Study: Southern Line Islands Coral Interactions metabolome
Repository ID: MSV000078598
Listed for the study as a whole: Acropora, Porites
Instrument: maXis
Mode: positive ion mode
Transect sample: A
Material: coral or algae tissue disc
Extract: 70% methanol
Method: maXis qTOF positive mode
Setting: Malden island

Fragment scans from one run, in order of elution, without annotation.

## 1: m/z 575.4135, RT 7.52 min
104.1063 20
106.0482 21
122.0322 22
140.1492 20
205.9235 25
207.0990 22
248.2137 22
249.1804 23
273.1445 20
276.1932 36
288.1445 24
298.3639 21
299.1602 100
300.1660 31
302.6932 22
307.1915 21
307.2368 26
311.2619 26
325.1740 50
337.1563 21
400.2369 22
405.2497 22
407.2394 21
463.2970 23
515.3766 20
534.3491 21
573.3754 39
575.4130 46

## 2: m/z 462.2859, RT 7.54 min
123.0393 72
158.1127 72
159.1204 68
180.1010 68
181.0799 66
190.1249 68
202.1201 65
202.8508 75
204.0914 78
207.0650 66
208.1317 72
224.1256 69
248.1294 82
275.2628 65
279.1897 68
285.0869 74
300.0547 72
314.8579 69
331.2588 100
339.2835 68
375.2597 78
399.2029 83
401.2520 71
415.2843 66
443.3271 66
459.2454 68
459.3244 71
460.3550 68

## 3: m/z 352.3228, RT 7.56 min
91.0511 38
95.0867 100
98.9803 41
105.0710 42
109.0994 100
110.0661 36
116.0589 42
119.0871 44
121.1027 64
131.0835 37
133.0988 41
152.0750 36
155.1065 36
169.1532 36
179.0848 44
191.1445 41
195.1783 44
220.0828 53
228.1423 45
238.9331 43
239.1177 36
254.2586 39
258.2347 49
284.1334 40
284.1603 43
293.0765 38
337.0657 37
346.1110 36

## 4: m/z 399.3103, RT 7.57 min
105.0709 12
109.1015 13
113.0617 15
120.0922 12
123.1162 14
131.0858 19
137.0658 12
143.0846 14
149.1367 18
152.9550 15
153.0929 12
155.1412 13
171.0455 14
175.1198 15
179.0795 13
183.1131 13
185.1061 18
185.1630 15
197.1176 12
197.9848 12
205.1991 13
214.1676 13
223.1494 13
263.9269 12
265.1894 12
285.1068 12
396.4124 15
399.3053 100

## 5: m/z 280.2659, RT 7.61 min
44.9872 46
91.0530 31
94.0668 28
95.0868 100
97.0297 32
108.0562 25
109.0993 24
111.0412 31
113.0595 27
116.9827 25
117.0602 36
118.9216 16
123.0812 22
130.0736 21
131.0880 30
135.0831 25
146.1018 41
149.0224 23
151.1511 25
192.0894 30
197.0672 37
221.0670 36
225.1667 21
228.1422 19
269.7790 15

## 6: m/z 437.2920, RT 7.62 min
95.0888 44
104.1204 38
123.0816 41
129.0677 38
136.0789 34
147.1164 44
156.8888 40
163.0712 34
179.1060 35
226.1444 43
233.1173 38
258.2762 44
306.1986 44
323.1908 38
325.1836 100
326.1924 38
328.1328 43
347.2522 36
361.2356 38
361.2772 41
363.1219 36
377.1938 34
391.9903 34
397.6813 44
403.2801 67
410.2943 38
435.2355 38
435.2775 37

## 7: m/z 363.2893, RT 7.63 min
105.0669 40
107.0881 40
116.0601 44
121.1021 46
145.1060 49
148.1142 82
149.0906 43
155.0644 52
167.0838 44
176.1089 41
179.1461 52
194.1188 99
212.1327 100
225.0773 48
231.1010 54
233.0901 45
240.8753 42
243.0921 45
256.8882 41
265.1020 40
267.1963 40
295.0630 55
308.1243 42
317.1772 93
317.2713 45
323.2516 41
331.1543 48
361.2360 76

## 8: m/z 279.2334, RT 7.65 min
89.0397 52
95.0887 46
103.0144 62
108.0830 51
117.0710 100
119.0845 44
122.0280 45
122.9730 52
133.1101 45
145.0668 48
149.0226 95
149.1317 45
150.0397 45
155.0618 62
156.0622 45
156.0845 86
158.0276 44
163.1119 47
165.0264 47
174.1123 63
179.0894 60
182.1071 84
196.1295 61
211.1489 53
217.0988 52
220.1299 47
267.1194 48
275.1471 53

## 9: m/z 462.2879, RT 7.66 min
123.1165 95
126.0913 82
131.0789 78
137.1007 95
140.9871 75
151.0409 96
170.0992 73
182.0587 73
209.1328 73
220.1240 84
239.1884 78
242.9895 73
254.1473 84
257.7518 95
277.1779 73
312.2955 75
313.9931 91
326.1851 73
345.1783 73
345.2226 87
370.3752 87
373.2343 80
377.2169 75
400.9903 80
401.2415 80
402.3186 100
419.2074 80
435.3173 80

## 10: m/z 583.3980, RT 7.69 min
98.9861 33
153.0484 29
157.1006 32
165.0520 35
174.1103 83
175.1117 33
175.1328 40
189.1627 36
193.0836 33
235.1271 36
250.1713 32
264.1465 32
277.1745 51
279.0809 30
279.1895 48
281.1293 33
282.1739 29
287.1707 34
302.2110 54
325.1799 37
373.6611 31
419.2765 30
493.2138 33
549.5328 34
579.1571 33
580.3946 93
581.3407 36
581.3941 100

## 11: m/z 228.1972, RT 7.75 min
95.1141 45
97.9888 43
98.9724 40
101.9708 37
105.0690 100
106.0792 45
107.0881 44
109.1015 53
110.1204 32
112.9898 57
115.0491 34
119.0824 38
123.1167 49
124.0060 35
126.9713 29
128.0568 45
129.0746 42
135.0970 33
140.0906 54
145.0669 39
145.1005 36
149.0274 37
153.0240 42
163.9418 42
176.8995 38
180.0584 20
191.0675 38
224.0602 30

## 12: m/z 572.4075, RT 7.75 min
105.9870 36
117.0912 52
119.0846 28
125.0989 26
149.0979 31
157.1034 27
166.1279 38
186.1225 29
195.1053 30
242.1868 27
267.1215 35
273.1964 35
301.8470 37
309.6845 31
317.1437 27
321.2544 27
325.1764 100
326.1744 59
326.1983 31
367.0163 30
378.7303 30
390.2586 28
399.1873 26
405.2706 28
416.3033 34
448.2946 27
453.7685 32
505.3376 34

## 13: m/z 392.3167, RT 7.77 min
70.0469 15
123.1166 21
135.0762 12
137.0798 17
139.1123 17
149.0207 28
198.9662 14
253.1775 12
258.1580 17
258.8876 18
262.1770 100
263.1815 28
267.1641 29
268.1699 16
273.1404 17
277.1483 12
280.9018 16
283.0408 16
284.1133 18
285.1730 13
297.8765 17
301.7121 14
335.1974 22
346.2851 12
347.6791 14
376.3518 15
387.2447 17
390.2840 12

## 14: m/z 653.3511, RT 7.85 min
163.1143 12
199.1428 13
265.1696 12
267.1238 17
270.1483 13
323.1852 19
325.1746 21
326.1819 13
348.1946 16
348.2800 14
349.1489 17
349.2746 15
350.2626 18
360.2350 12
381.1660 13
433.1852 14
471.2381 17
531.3255 16
546.7833 12
557.3101 18
575.2936 15
575.3307 19
591.3414 12
593.3284 17
635.3348 31
636.3339 15
651.2314 15
653.3419 100

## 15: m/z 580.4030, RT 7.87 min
99.0494 21
117.0880 15
123.0786 17
127.8292 20
173.1156 16
174.1123 100
184.1241 18
191.9209 15
212.1505 20
223.1044 16
226.1231 17
235.1360 19
238.0997 16
254.0811 28
275.1369 17
277.1778 31
279.0962 18
279.1627 30
280.1326 15
286.3144 15
308.1481 17
325.1769 93
325.2687 18
326.1768 31
381.2319 24
407.7176 18
578.3791 19
580.3987 35

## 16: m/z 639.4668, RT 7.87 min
175.9501 15
187.0933 15
211.1515 16
227.2078 17
235.1330 18
267.1144 16
285.1638 19
325.1768 100
326.1820 16
332.2190 17
333.2719 35
335.1057 17
335.1810 18
335.2587 20
337.2017 32
337.2701 35
338.2756 24
341.1501 25
342.7195 15
361.2402 19
374.2227 16
383.2320 18
391.1862 16
406.2440 21
414.9593 19
430.2860 17
497.9899 17
636.4407 18

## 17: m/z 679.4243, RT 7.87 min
104.0857 55
136.0910 54
255.0585 59
278.1527 75
299.2068 53
306.2190 61
325.1735 78
337.1783 58
343.3056 55
363.2921 53
367.1975 100
374.3062 65
375.2997 67
376.2507 96
376.3357 58
378.3213 59
379.3417 58
391.2854 60
392.2301 60
396.1898 54
416.2455 72
477.9033 54
523.2641 58
538.4056 63
606.1482 54
676.4019 55
677.4106 67
677.4802 67

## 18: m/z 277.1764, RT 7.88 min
73.1061 42
109.0410 27
109.0929 38
124.0013 36
133.0824 45
137.0632 44
144.0902 31
165.1260 31
172.1245 45
179.0925 33
181.1011 37
183.1208 36
184.9867 31
193.1001 32
195.0715 40
202.9894 46
212.1186 50
213.1722 36
215.1761 45
223.0866 30
238.0474 41
239.0219 33
242.1182 34
260.2467 48
267.1014 31
269.1840 31
275.1321 38
277.1737 100

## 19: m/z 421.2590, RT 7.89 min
123.0457 41
123.1175 28
139.0744 32
153.0556 31
165.0237 28
170.1742 24
191.0742 30
193.0862 31
223.0882 35
236.1289 25
250.1522 26
253.1611 41
261.1432 27
265.1078 28
288.9269 25
291.2259 26
293.1702 24
294.1775 30
299.1654 26
301.0791 35
301.1654 28
302.1575 25
340.2148 26
341.2509 26
400.1970 24
401.1891 26
419.1741 26
419.2767 100

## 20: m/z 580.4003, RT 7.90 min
96.0049 14
139.0768 11
141.0885 13
156.1005 22
174.1114 100
175.1116 19
195.1187 12
196.0595 11
207.1276 11
208.0797 18
221.1377 14
235.1390 14
254.0809 20
255.0743 14
265.0171 10
265.1565 12
278.9066 11
295.1786 12
299.2343 10
302.1756 14
321.2714 11
326.1727 11
326.2637 18
333.2729 18
420.2466 13
498.3096 11
498.3407 11
580.3978 61

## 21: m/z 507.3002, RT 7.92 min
104.1064 30
123.0364 30
165.0164 29
175.0273 30
182.1284 33
184.0783 28
197.0811 100
239.0835 47
253.1391 28
254.2741 30
260.1666 29
268.0555 35
312.1898 29
363.2619 32
364.7580 29
372.1812 32
392.2342 29
426.3224 42
445.2816 30
445.4832 35
446.2733 33
447.2740 65
448.3099 33
455.9368 29
463.2930 29
504.3994 30
505.3355 86
507.2926 91

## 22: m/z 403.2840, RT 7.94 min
107.0488 48
115.0575 44
123.0767 68
135.1130 52
137.1006 43
137.9806 49
139.0382 56
171.1338 90
181.0422 47
183.0348 56
189.1599 50
200.0173 50
227.1510 58
228.8520 49
229.2104 58
235.1240 53
293.1443 48
295.1138 47
297.1414 48
305.1648 46
306.2505 48
311.1884 83
343.1804 100
343.2049 81
367.2063 49
374.3115 60
384.3746 53
385.2754 47

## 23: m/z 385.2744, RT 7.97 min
99.0422 54
105.0729 36
109.0639 58
109.1001 30
119.0882 34
120.0856 32
128.0004 43
128.9772 38
131.0834 32
132.0239 31
140.9681 29
151.0042 55
163.1474 30
182.0721 30
191.1140 34
201.0066 33
201.9898 29
203.1512 33
210.1493 35
229.0568 43
231.1097 30
268.0751 30
269.0340 32
307.1150 32
343.1932 100
344.1987 66
361.1862 39
361.2127 48

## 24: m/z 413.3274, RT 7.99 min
110.1037 30
111.0790 24
119.0997 31
121.1042 26
123.1144 25
125.0632 28
135.0450 47
153.0731 32
163.1196 28
163.1475 26
167.0603 24
175.1513 29
178.1484 25
180.9621 24
201.1479 24
231.1523 32
261.1501 26
287.1507 25
307.1501 27
310.6872 25
327.2144 34
355.2647 26
359.1958 28
367.1830 70
367.1880 74
368.1942 100
368.6842 25
387.1897 28

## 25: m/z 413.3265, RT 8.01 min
104.1041 12
105.0681 13
107.0901 12
120.0508 14
125.0610 11
127.1283 14
136.1144 12
137.1334 14
139.0747 12
149.1270 11
152.1487 12
153.1396 18
156.0026 11
163.1374 14
167.0732 11
172.0595 14
177.1616 14
195.0579 11
203.1828 13
204.1512 15
219.1406 14
224.1048 12
231.2068 16
320.9903 14
343.2214 12
347.2746 13
367.1927 11
413.3242 100

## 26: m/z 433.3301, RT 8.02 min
119.0823 42
121.1042 33
134.0718 32
151.1120 32
152.9574 34
175.0486 35
175.0776 36
181.1014 33
191.1802 33
213.1638 32
249.1242 42
261.1341 36
262.1450 35
288.0688 33
319.1920 32
322.2145 35
323.2336 36
329.2081 32
349.2097 33
370.8812 36
373.2635 56
374.3582 37
387.2446 40
405.1623 36
419.3584 44
431.2551 69
431.3517 100
433.3327 87

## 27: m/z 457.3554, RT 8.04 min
109.1016 19
121.1044 19
123.0770 18
123.1123 18
137.0380 17
160.1164 16
165.0626 21
183.0945 18
188.1462 24
207.1283 17
217.0905 17
221.1177 19
252.0927 17
253.1208 23
257.1104 16
263.1259 18
294.2058 17
309.1596 21
321.1405 19
343.1972 48
344.1923 16
345.0976 22
346.6671 16
359.1700 16
407.2206 18
415.1917 16
424.2315 17
457.3501 100

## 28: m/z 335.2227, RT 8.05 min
46.9791 29
51.9652 29
108.0915 31
110.9785 25
117.0711 29
131.0084 26
133.1012 27
136.9961 31
137.1032 25
137.1289 25
158.0654 29
164.9193 27
165.0446 29
176.0747 36
181.0801 27
183.0073 32
189.0563 29
193.0563 27
201.0550 26
223.1377 34
224.1242 100
238.1310 27
261.1601 27
283.1180 28
305.0056 29
331.1397 27
333.0948 29
333.2147 29

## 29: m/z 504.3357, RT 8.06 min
121.0299 21
160.0408 19
161.0672 19
162.0691 21
179.0676 19
196.1075 18
197.0824 38
198.0859 18
236.1314 34
254.1385 43
283.1180 19
332.1823 23
333.1347 24
348.2029 22
388.2390 29
390.1902 31
390.2471 20
391.1931 19
392.2001 29
393.2054 27
429.3247 19
444.3109 44
445.8793 20
447.2696 36
447.3410 19
501.3695 44
502.3752 39
504.3293 100

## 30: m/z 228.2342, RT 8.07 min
93.0560 51
97.9670 100
98.0951 42
121.0996 45
123.1127 54
124.0834 48
130.0690 54
132.9953 52
134.1546 51
136.9958 70
139.1403 66
142.0216 47
153.0508 44
161.9877 44
162.0282 47
166.0225 40
167.0385 75
171.0676 53
173.0641 48
174.9853 45
189.0423 45
201.0038 56
201.1392 45
204.0771 48
212.1275 42
217.0254 54
217.9559 55
225.0202 41

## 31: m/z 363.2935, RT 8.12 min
56.0556 6
95.0850 8
107.0841 7
109.0652 7
109.0974 7
121.1027 11
122.1096 7
123.0808 39
135.0856 11
136.0473 7
147.0780 7
148.9570 7
155.0075 8
164.0081 7
165.1274 6
179.1426 100
180.1449 43
193.1629 7
199.0647 7
249.1466 7
303.1730 6
304.2136 6
307.2266 10
322.2507 7
337.2068 12
338.2091 7
347.2119 7
361.2426 7

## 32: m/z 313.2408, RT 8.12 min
50.9900 14
99.0455 77
101.0504 13
111.0855 21
119.0846 22
123.0770 15
123.1189 12
127.0028 18
127.0384 100
128.0434 14
131.0836 18
133.0981 19
151.1464 12
157.0112 16
161.0976 19
164.9245 16
181.0909 16
183.1079 17
187.0230 17
211.1464 15
226.0280 12
248.0859 14
260.8611 12
267.1705 14
268.2614 18
270.8724 15
277.1284 20
283.1147 14

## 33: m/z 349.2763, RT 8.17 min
93.0733 24
109.0307 32
109.1013 31
121.1010 30
123.0810 82
125.0942 25
127.0810 28
135.0807 42
145.0260 30
147.1163 26
151.1069 28
159.1253 27
165.1302 27
175.1486 25
179.1444 98
180.1463 40
201.1308 26
212.9080 28
233.1920 27
253.1234 36
275.1998 32
293.2076 100
294.2495 32
298.1648 30
307.2302 25
317.1469 30
335.1461 33
349.2724 40

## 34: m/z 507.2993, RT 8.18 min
62.0551 41
98.9485 42
121.0625 38
135.0927 42
151.0727 38
153.0903 45
161.1402 43
179.0712 76
191.1451 45
197.0802 82
207.0620 38
208.1402 43
226.1113 46
235.1332 42
248.8603 40
249.1053 40
275.1602 52
277.1271 40
343.9958 40
389.2600 38
398.2448 37
403.3091 43
439.2962 40
447.2650 82
448.2690 60
448.3490 39
504.3235 96
505.3379 100

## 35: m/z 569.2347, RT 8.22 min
113.0534 39
133.0874 44
139.1477 42
140.1190 45
145.1293 42
159.0805 39
179.1223 40
213.1670 40
217.1197 39
233.1541 36
237.2228 42
250.1844 39
255.1578 48
262.1353 69
275.1641 40
279.1169 39
280.1536 84
281.1426 41
322.1819 41
335.2196 54
339.2840 37
369.2697 38
373.2542 37
433.1614 38
468.2855 38
500.3526 37
567.4197 42
569.2318 100

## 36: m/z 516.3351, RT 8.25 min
133.0666 23
149.1342 28
151.0997 22
175.1080 44
181.0665 23
208.0571 26
211.0536 27
213.0773 35
220.1317 52
224.0988 23
233.1586 23
248.1242 93
249.1217 35
257.0602 22
266.1349 54
287.1979 33
303.2039 22
335.2135 23
344.1828 29
349.2060 25
404.2008 48
429.3871 24
456.3001 40
461.2182 26
513.3619 27
514.3569 29
514.5330 23
516.3313 100

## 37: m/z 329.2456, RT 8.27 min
57.8881 54
97.0669 51
99.0444 100
105.0689 56
108.9954 39
127.0412 52
151.1461 46
154.9701 43
164.9881 50
166.0559 52
177.0211 40
180.9995 52
181.0772 35
182.9984 41
184.1054 43
196.0710 31
205.1533 41
207.0448 43
215.0100 38
218.8649 39
224.1196 34
227.1211 69
233.0807 46
233.1081 46
235.0966 35
235.2401 39
240.0202 51
327.2787 48

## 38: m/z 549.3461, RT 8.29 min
156.0967 25
178.0870 21
221.1199 37
233.1472 19
237.1183 23
258.0807 21
258.1594 21
276.1583 29
281.1781 19
297.2647 22
301.1447 19
301.6872 20
311.1460 21
322.1635 20
325.0855 19
329.2869 19
335.2221 19
340.3102 22
347.2479 19
365.1760 32
373.2722 19
377.1889 37
443.3891 19
490.3255 22
490.3525 22
499.2208 22
547.3886 44
549.3387 100

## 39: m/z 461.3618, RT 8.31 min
159.0801 42
161.1326 54
163.0737 46
175.1486 47
176.9867 45
207.0334 42
216.1438 58
268.1208 42
277.1818 46
293.1444 48
297.1793 42
299.2312 53
317.2071 46
336.2729 44
347.2446 50
352.1688 45
371.2433 55
373.3447 100
375.1786 47
375.2634 42
391.1551 46
401.2932 52
404.2971 60
407.9430 49
416.3515 49
443.3409 70
459.2940 100
459.3419 52

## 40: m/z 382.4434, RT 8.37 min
98.0677 17
105.0708 14
109.1049 20
123.0350 20
133.0346 14
137.1358 17
139.1113 19
158.1930 15
161.0319 15
181.0132 15
191.0621 19
207.1024 16
214.2539 14
245.1228 17
271.3246 15
279.2200 15
295.1991 15
298.2272 14
312.2538 14
313.2040 55
314.2088 14
315.1479 20
331.2209 25
332.2216 14
352.2964 14
374.1776 17
380.2115 14
382.4390 100

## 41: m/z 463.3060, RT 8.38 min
107.0881 26
109.1223 26
123.0836 27
125.0588 24
132.9886 23
135.1189 28
149.0955 23
163.0104 23
163.1477 23
168.0369 23
221.0762 24
232.1431 26
235.1336 26
263.0773 25
277.1440 47
278.1501 25
293.1483 24
303.0898 24
316.2973 26
347.2526 23
349.2844 29
373.3209 26
415.3577 36
443.1767 31
443.2228 24
461.2927 31
461.3570 60
463.2994 100

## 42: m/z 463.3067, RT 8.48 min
109.0991 41
139.0791 38
153.0506 44
163.1090 43
178.0896 38
185.1165 43
187.1066 44
189.0529 39
191.1038 60
193.0806 68
208.0624 45
221.0459 45
250.1383 38
275.2754 38
306.2060 46
322.2638 41
351.1772 69
351.3806 47
355.2527 42
373.3316 63
398.2522 48
399.3473 39
403.2806 64
443.3206 77
443.3473 100
460.3420 60
461.2954 67
461.3564 49

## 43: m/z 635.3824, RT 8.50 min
107.0425 17
122.1069 19
161.1349 18
181.1144 19
207.1362 18
228.0906 20
265.1693 18
280.1744 18
295.1851 20
297.1823 19
305.2444 17
313.1256 17
313.1938 30
355.2555 19
375.7681 18
377.2426 40
378.2453 25
464.2312 29
479.2005 18
520.2786 26
525.3557 25
551.3392 19
575.3487 34
576.3529 29
632.4085 49
633.3336 22
633.4257 42
635.3734 100

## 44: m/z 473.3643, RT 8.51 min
59.9642 41
125.0963 43
149.0902 38
205.1294 37
233.1776 39
245.1065 38
249.1839 39
251.0374 41
264.1074 43
269.2361 39
270.0630 41
291.1776 38
301.1066 39
317.2102 45
319.2411 38
324.0564 37
331.2075 44
349.1606 50
363.1781 53
415.3646 45
417.2855 57
417.3261 56
418.2522 42
441.3170 45
462.7529 51
471.2389 37
471.3248 98
471.3542 100

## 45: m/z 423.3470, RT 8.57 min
56.9170 38
127.0361 34
149.0878 36
159.0800 31
161.0946 38
175.1458 36
179.1110 32
189.0887 30
197.1284 34
198.0433 30
199.0613 28
210.0540 30
220.1503 37
223.0896 31
224.8738 31
262.9185 35
264.1754 39
279.1527 36
291.2321 37
294.2322 29
309.1167 29
319.8782 36
326.9149 45
354.1884 30
389.3030 34
405.4181 28
421.2521 28
423.3416 100

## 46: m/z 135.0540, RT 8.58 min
91.0509 63
91.1060 11
106.0646 42
107.0570 34
109.0493 40
119.0654 34
120.0802 60
121.0884 100

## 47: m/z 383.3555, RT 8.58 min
97.0335 35
109.1007 100
111.0768 26
121.0602 26
121.1040 30
123.0369 24
123.0789 32
127.1460 26
128.8529 26
139.0064 25
145.9453 33
149.1194 23
164.1301 37
165.0524 26
177.1322 33
184.9948 29
189.1215 29
195.1716 28
199.9891 24
200.1749 32
213.0560 31
233.0714 24
233.2112 29
239.0927 27
255.0617 22
259.1466 31
267.1242 24
287.9974 22

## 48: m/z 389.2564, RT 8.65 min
71.0935 73
124.0481 70
134.1041 56
148.1104 65
149.0230 100
153.0560 57
168.9539 65
175.0750 68
185.0520 65
186.1013 65
193.0783 71
209.0920 60
215.0948 62
227.0313 79
265.1409 65
266.2861 70
271.1802 63
279.1533 65
303.2456 63
330.1840 70
331.2844 60
332.1870 60
340.1936 68
349.1652 65
365.2364 83
373.2000 57
387.2017 70
387.2416 59

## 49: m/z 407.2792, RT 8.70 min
123.1183 59
137.1334 47
150.0276 48
165.1595 48
169.0755 64
174.0599 47
203.1060 50
214.2491 100
221.1174 56
229.0751 50
231.2098 47
233.1143 51
235.1275 53
243.1758 51
247.0928 45
249.1907 48
277.1752 44
283.2886 48
295.1480 52
297.1693 60
303.2285 60
332.3393 44
335.0844 47
385.1911 48
389.2486 50
404.3414 49
405.1872 86
405.2253 55

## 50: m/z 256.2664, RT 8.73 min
95.0869 36
97.1039 40
98.1003 34
99.1031 32
109.0661 31
110.0953 29
112.1103 50
119.0888 37
121.1009 31
123.1144 31
126.1291 32
140.1432 100
151.0410 31
154.1574 30
161.0342 31
168.1761 34
169.1738 21
171.1068 32
172.8070 20
178.9863 42
182.1824 27
196.1993 27
196.2327 42
210.2222 34
219.8879 45
236.2365 24
238.2517 70
239.2558 27

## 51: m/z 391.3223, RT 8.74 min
109.0723 26
109.1014 25
123.1100 22
135.0808 19
141.1313 22
154.1289 21
173.0661 20
179.1416 41
188.1541 20
189.0890 20
189.1245 26
191.1444 19
193.0838 26
205.1261 24
207.1280 21
278.1332 18
279.1666 20
301.2144 24
304.2479 19
311.9230 19
317.1790 23
320.2027 20
332.1620 18
332.1974 20
335.1827 20
335.2538 28
350.1960 22
389.2483 100
